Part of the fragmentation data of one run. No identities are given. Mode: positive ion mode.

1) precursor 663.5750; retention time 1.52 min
311.9285(10) 331.9895(9) 334.0084(19) 453.8036(10) 495.0415(74) 496.0986(10) 510.1789(8) 521.9926(9) 529.5845(7) 542.8658(7) 543.2729(11) 551.2042(98) 552.2238(38) 552.5011(18) 585.9591(10) 600.1709(18) 607.3145(100) 608.4094(7) 624.4281(9) 625.9904(7) 646.4279(23) 660.2093(12)

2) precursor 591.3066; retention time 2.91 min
206.8341(46) 333.9816(82) 353.8966(52) 430.1154(46) 431.7124(52) 433.3318(65) 434.1815(51) 440.2808(51) 457.9276(65) 462.0848(52) 475.4822(72) 509.8657(47) 517.8998(49) 526.9546(81) 532.0668(46) 542.5853(69) 542.9829(47) 544.2112(71) 546.0531(58) 553.9021(73) 571.0538(100) 571.9926(45)

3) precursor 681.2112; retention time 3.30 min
314.8635(7) 326.8404(21) 327.8799(5) 344.9503(51) 345.8894(24) 358.8412(100) 359.7893(23) 483.9061(6) 501.9745(5) 548.1824(5) 606.9624(7) 618.8209(6) 621.0078(7) 636.0364(10) 637.9998(12) 645.3219(4) 660.9512(9) 661.2028(7) 662.0486(26) 663.1907(12) 663.7777(4) 663.9866(9)

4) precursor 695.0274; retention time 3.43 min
358.7824(25) 370.9869(42) 371.8972(20) 372.8777(100) 551.2123(24) 591.9937(20) 633.2103(20) 633.8978(47) 650.0012(27) 650.3705(19) 651.0157(36) 658.0223(20) 658.8467(34) 661.9907(26) 663.0009(19) 669.2096(25) 675.0497(41) 675.3018(20) 676.1480(29) 676.8113(32) 677.0639(38) 677.9379(51)

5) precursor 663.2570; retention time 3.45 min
495.1666(12) 496.0573(6) 551.2516(18) 552.2324(6) 600.8216(7) 601.8987(6) 602.9342(4) 603.9885(4) 607.3624(9) 618.8998(39) 619.0993(6) 619.9509(44) 620.8909(20) 624.9337(5) 626.9586(8) 627.9022(8) 631.0754(6) 642.9715(16) 643.9506(22) 644.9903(100) 645.8659(20) 646.0930(6)

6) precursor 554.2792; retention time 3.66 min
189.8655(8) 250.9579(9) 268.9594(7) 358.7092(9) 373.8658(7) 394.9276(5) 395.9055(7) 398.7718(11) 421.9192(100) 422.8141(19) 444.9904(5) 464.7095(9) 472.1056(5) 479.8966(6) 482.8659(5) 488.9278(5) 504.9597(6) 511.9902(5) 534.0326(17) 534.9539(15) 535.9357(14) 537.0608(11)

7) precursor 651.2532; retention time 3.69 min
298.8630(100) 326.8870(26) 330.9321(20) 342.8405(26) 518.3008(21) 542.8844(11) 564.0841(11) 574.0454(11) 587.2385(16) 588.9183(21) 590.0545(24) 607.2002(32) 616.7393(12) 617.6698(24) 618.9195(11) 619.9653(20) 626.8987(11) 631.0677(22) 632.1965(22) 633.0668(32) 633.3109(15) 633.9976(21)

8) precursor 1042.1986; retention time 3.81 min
631.0614(2) 658.9766(18) 659.9484(5) 675.0634(7) 676.0064(3) 676.9678(100) 677.9454(15) 718.0107(2) 719.9900(12) 720.8403(3) 1024.0640(2)

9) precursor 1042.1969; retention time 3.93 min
640.7950(4) 658.9379(49) 674.9522(6) 676.9607(100) 677.9565(7) 701.9263(13) 719.9564(10) 720.5109(5) 720.8914(6) 722.2228(4) 778.1591(4) 996.9495(6) 998.0059(4) 1004.2472(5) 1004.9648(4) 1006.0833(24) 1007.0768(4) 1022.0262(19) 1022.6865(10) 1023.1127(11) 1023.6050(8) 1024.0612(37)

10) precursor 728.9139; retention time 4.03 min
334.8727(29) 344.8629(24) 404.9433(67) 406.7977(69) 411.2118(36) 415.7764(30) 425.0465(29) 427.8914(37) 484.7415(25) 529.2051(26) 564.9916(31) 567.8345(32) 597.0843(24) 666.0851(100) 677.2889(23) 677.8655(24) 689.3031(24) 697.0073(26) 709.1859(50) 709.5225(57) 710.0438(62) 710.9789(32)

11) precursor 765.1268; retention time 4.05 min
344.7819(27) 387.9166(37) 397.9491(26) 419.0846(22) 441.0889(68) 442.0189(30) 443.0040(100) 455.0216(27) 611.0221(37) 637.9287(22) 675.2329(31) 678.0854(26) 701.9625(24) 715.8656(31) 727.9907(22) 728.2446(39) 745.0615(54) 746.0578(59) 746.3661(46) 746.9966(41) 748.0869(40) 753.1916(33)

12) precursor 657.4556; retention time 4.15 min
485.9955(14) 486.9642(7) 504.0272(9) 621.1817(15) 622.1382(9) 639.1782(100) 640.1382(29)

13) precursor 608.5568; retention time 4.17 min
242.8344(11) 314.8589(14) 430.8656(10) 446.2028(22) 459.1780(12) 502.9839(9) 517.7439(11) 533.0844(9) 534.1478(9) 555.0225(11) 560.9990(13) 574.2966(98) 574.4368(26) 575.2567(100) 576.9857(18) 588.0439(64) 589.1305(91) 589.9520(23) 590.1582(10) 591.0315(25) 591.4174(11) 592.1582(16)

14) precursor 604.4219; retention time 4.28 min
361.8438(2) 470.9094(5) 540.9607(3) 541.9908(4) 542.9824(3) 554.3036(12) 555.1927(5) 558.0326(6) 574.0273(4) 574.2513(3) 584.2131(7) 584.3599(4) 584.9781(3) 585.3122(4) 586.0163(100) 587.0166(34) 588.1773(3)

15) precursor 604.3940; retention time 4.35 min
260.8658(9) 269.1804(6) 310.8101(10) 330.8073(7) 470.9432(6) 502.1938(9) 506.6821(10) 525.9266(7) 531.2372(9) 536.0786(8) 542.0848(10) 554.2218(22) 555.2350(15) 566.9320(7) 571.0443(11) 572.0655(6) 574.0704(8) 584.1937(32) 585.0746(9) 585.3829(10) 586.0469(100) 587.0332(47)

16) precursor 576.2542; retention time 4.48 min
326.7784(20) 327.9204(13) 394.0933(9) 398.2123(16) 412.0974(55) 413.1151(10) 414.1176(20) 516.3248(10) 521.1156(8) 529.9272(21) 533.9592(11) 541.9568(10) 542.6850(8) 543.8964(8) 545.0068(14) 553.3289(13) 556.2493(25) 556.9984(17) 558.2444(100) 559.1932(33) 560.2791(88) 574.3724(29)

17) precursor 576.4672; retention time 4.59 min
380.0733(2) 394.1528(3) 395.1259(2) 396.1964(7) 397.1097(4) 412.1438(27) 413.1912(9) 414.1606(100) 415.1700(26) 416.1873(3) 544.2144(2) 558.2949(51) 559.2744(15) 560.3630(5) 574.2946(20)

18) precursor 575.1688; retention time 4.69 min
207.0221(2) 250.9887(3) 354.2336(2) 355.1155(2) 380.1414(9) 381.1260(5) 394.1627(15) 395.1270(5) 396.1485(4) 412.1375(100) 413.1191(26) 414.1357(41) 415.1259(10) 441.9821(3) 530.2073(2) 546.2482(4) 546.9010(2) 557.1227(3) 558.2971(23)

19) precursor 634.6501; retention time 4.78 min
312.9517(11) 313.9844(14) 314.8923(100) 325.8502(18) 329.0038(33) 342.9095(22) 407.9705(13) 500.9097(18) 526.0089(12) 545.9888(12) 572.0178(14) 574.1266(30) 588.2247(12) 591.0215(13) 599.1193(12) 601.0784(14) 602.1423(21) 613.8112(12) 614.0579(28) 615.0759(52) 616.0656(63) 617.2253(43)

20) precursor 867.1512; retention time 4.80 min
302.9941(3) 380.1194(3) 394.2342(3) 396.2048(4) 412.1906(11) 414.1949(19) 528.0516(3) 546.9503(3) 574.2460(3) 576.3842(9) 693.9465(3) 695.1265(5) 706.5704(2) 720.4219(44) 721.4308(19) 722.4330(100) 723.4413(15) 847.1874(3) 847.4393(4) 849.1227(4) 850.5276(14) 864.5769(3)

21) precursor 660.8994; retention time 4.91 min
340.8944(100) 341.8604(15) 342.9089(16)

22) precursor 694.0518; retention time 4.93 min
340.9030(8) 372.8793(16) 373.8802(8) 374.8886(7) 570.0853(7) 601.1281(6) 602.1094(8) 633.1154(10) 634.1114(6) 644.0731(11) 655.0431(24) 656.0325(35) 656.9999(100) 658.0364(34) 659.0031(55) 660.0917(5) 662.1419(6) 673.0199(13) 674.0293(21) 675.0245(36) 676.1122(36) 677.0480(16)

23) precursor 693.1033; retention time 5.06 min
338.9036(6) 340.8765(11) 372.8435(20) 373.9823(6) 383.9908(4) 560.2875(4) 600.9872(5) 615.0465(5) 615.9142(4) 633.1302(7) 655.0080(88) 656.0140(29) 656.9959(100) 657.9624(40) 658.9456(6) 660.0745(14) 661.0557(8) 662.1378(13) 673.0284(57) 674.0637(25) 675.0343(50) 675.9653(12)

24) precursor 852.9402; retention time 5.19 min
380.2285(5) 398.2152(28) 399.2439(9) 560.3348(4) 561.3859(2) 706.5038(100) 706.8069(7) 707.4131(46) 708.4698(11)

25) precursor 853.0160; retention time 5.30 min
398.1983(22) 399.1891(4) 560.3494(5) 706.4550(100) 707.4456(46) 708.4498(6)

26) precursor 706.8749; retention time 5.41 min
380.1703(7) 381.2005(3) 398.2068(35) 399.1526(8) 560.3020(100) 561.3059(29) 562.3146(6)

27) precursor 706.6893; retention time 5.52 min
356.8777(3) 380.1646(14) 381.0417(3) 386.9318(22) 387.9366(4) 388.9427(3) 398.1773(33) 399.1353(10) 400.1909(3) 426.2057(3) 558.2961(16) 559.3186(11) 560.3237(100) 561.2908(32) 562.2170(3) 586.3800(3) 674.3987(4) 686.0550(13) 686.9727(5) 688.0814(6) 689.0209(5) 704.4396(21)

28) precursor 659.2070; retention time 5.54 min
263.9278(3) 307.8286(5) 322.8668(23) 323.3688(4) 323.8581(10) 340.8582(100) 341.9371(7) 378.2097(4) 382.0532(3) 396.0284(3) 529.9696(3) 594.9326(5) 598.9912(6) 611.7217(3) 613.1391(19) 614.1331(14) 624.9293(4) 632.0251(3) 639.0638(13) 640.0811(6) 641.1453(23) 642.0824(5)

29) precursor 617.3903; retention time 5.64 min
547.0259(54) 548.0104(24) 574.9992(100) 576.0151(38) 589.0403(3) 599.0369(3) 599.9935(2)

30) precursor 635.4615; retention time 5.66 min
300.9264(4) 316.8043(4) 356.9127(14) 505.0492(5) 519.0235(4) 529.9939(4) 532.9695(100) 534.0051(44) 547.0394(27) 547.9774(10) 560.9327(4) 573.0484(5) 574.9993(82) 575.9884(20) 590.0880(5) 591.1505(5) 592.9866(22) 594.0139(6) 599.0567(10) 615.9850(5) 617.0629(46) 618.0603(10)

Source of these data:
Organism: Fungi
Acquired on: amaZon X
Preparation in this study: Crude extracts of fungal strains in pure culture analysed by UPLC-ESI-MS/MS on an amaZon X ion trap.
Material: crude extract of pure fungal culture
Method: UPLC-ESI-MS/MS, amaZon X
Setting: root endosphere isolate
Study: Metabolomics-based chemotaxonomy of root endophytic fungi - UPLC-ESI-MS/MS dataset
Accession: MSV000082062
